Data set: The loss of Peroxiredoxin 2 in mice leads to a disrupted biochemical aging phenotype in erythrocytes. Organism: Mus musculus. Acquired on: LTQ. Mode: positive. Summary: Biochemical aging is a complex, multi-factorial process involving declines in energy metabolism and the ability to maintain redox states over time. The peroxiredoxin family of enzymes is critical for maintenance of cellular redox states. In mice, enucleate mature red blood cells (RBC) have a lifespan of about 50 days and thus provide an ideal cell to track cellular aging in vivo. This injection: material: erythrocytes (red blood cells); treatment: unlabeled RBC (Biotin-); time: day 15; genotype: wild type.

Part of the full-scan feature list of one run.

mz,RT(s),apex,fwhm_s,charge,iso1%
780.5,352,4.2e5,2,1,55
766.3,353,6.2e5,5,1,52
391.0,354,2.2e6,2,1,24
797.2,354,1.5e6,1,-,-
802.9,354,3.3e5,2,1,54
450.0,354,3.3e5,2,1,25
798.6,354,3.2e5,2,1,38
407.5,354,2.9e5,2,1,22
413.3,354,2.3e5,2,1,27
498.2,354,1.5e5,3,1,29
758.5,355,1.5e6,6,1,48
384.0,358,1.2e5,1,-,-
338.4,358,1.3e5,2,1,31
835.5,358,1.0e5,7,-,-
426.1,359,1.0e5,3,1,43
453.9,359,1.0e6,5,-,-
731.7,359,9.4e4,3,-,-
807.0,359,1.2e7,3,1,23
810.2,359,2.5e6,3,-,-
417.3,359,8.8e5,5,-,-
826.4,359,3.5e5,4,-,-
748.3,359,2.9e5,3,1,51
787.5,359,2.6e5,2,-,-
800.9,359,1.7e5,3,-,-
705.5,359,9.2e4,2,-,-
395.1,360,2.9e7,3,1,25
811.0,360,1.3e7,3,1,44
411.6,360,4.4e6,3,1,16
802.4,360,5.4e5,3,-,-
805.2,360,4.6e7,2,-,-
801.6,360,3.7e5,3,-,-
455.0,360,3.0e5,5,-,-
408.7,360,1.9e5,5,-,-
410.1,361,1.0e6,4,-,-
784.5,361,6.7e5,3,1,69
409.1,361,3.5e5,3,-,-
792.4,361,1.8e5,3,1,30
408.2,361,1.7e5,5,-,-
817.5,361,1.1e5,2,1,60
742.3,361,4.1e5,2,1,35
720.4,361,2.4e5,2,1,54
827.9,361,1.5e5,5,-,-
495.6,361,1.0e5,4,-,-
523.9,361,8.6e4,3,-,-
418.4,362,2.3e5,5,-,-
825.5,362,1.0e5,4,-,-
359.3,362,1.8e5,11,1,21
453.3,362,1.7e5,6,-,-
512.3,362,9.8e4,3,1,44
364.4,362,7.2e4,4,-,-
829.6,363,1.2e5,2,-,-
411.4,363,7.0e5,2,-,-
788.5,365,5.4e5,6,1,49
355.2,365,1.8e5,17,1,23
161.0,365,1.2e5,9,1,11
801.6,365,9.8e4,3,-,-
819.4,366,1.0e5,4,1,54
409.0,366,7.2e5,2,-,-
818.6,366,9.3e4,2,-,-
425.4,366,7.3e4,3,-,-
204.1,367,9.1e4,4,-,-
174.9,368,3.9e5,13,-,-
204.7,368,3.1e5,13,-,-
198.8,368,2.7e5,18,-,-
200.9,368,1.1e5,17,-,-
176.1,368,9.5e4,13,-,-
172.9,368,6.2e5,13,-,-
177.0,368,2.2e5,14,-,-
330.8,368,7.0e4,13,-,-
410.3,369,1.2e5,5,-,-
806.0,369,1.1e5,4,-,-
484.0,369,2.2e5,2,1,23
206.8,369,1.4e5,13,-,-
411.0,369,2.0e5,4,-,-
101.2,369,1.1e5,17,-,-
435.2,369,7.0e4,4,-,-
483.4,370,1.0e5,2,-,-
784.4,370,2.3e5,4,-,-
394.5,370,2.0e5,6,-,-
207.9,370,8.0e4,14,-,-
174.3,371,9.3e4,10,-,-
434.4,371,6.7e4,2,-,-
194.8,371,2.6e5,9,-,-
208.7,371,1.9e5,13,-,-
830.1,371,1.5e5,4,-,-
812.5,371,8.4e4,8,-,-
148.9,372,4.2e5,10,-,-
180.1,372,2.4e5,8,-,-
724.3,372,1.2e5,4,1,44
206.0,372,1.1e5,6,-,-
401.4,372,9.5e4,17,1,35
200.1,372,7.3e4,13,-,-
666.2,373,1.1e5,2,1,34
806.4,373,1.4e5,5,1,52
832.7,373,8.0e4,2,-,-
391.1,373,1.8e5,16,-,-
307.0,373,9.2e4,10,-,-
833.6,373,7.1e4,4,-,-
354.2,374,7.9e5,17,-,-
423.0,374,5.6e5,3,1,26
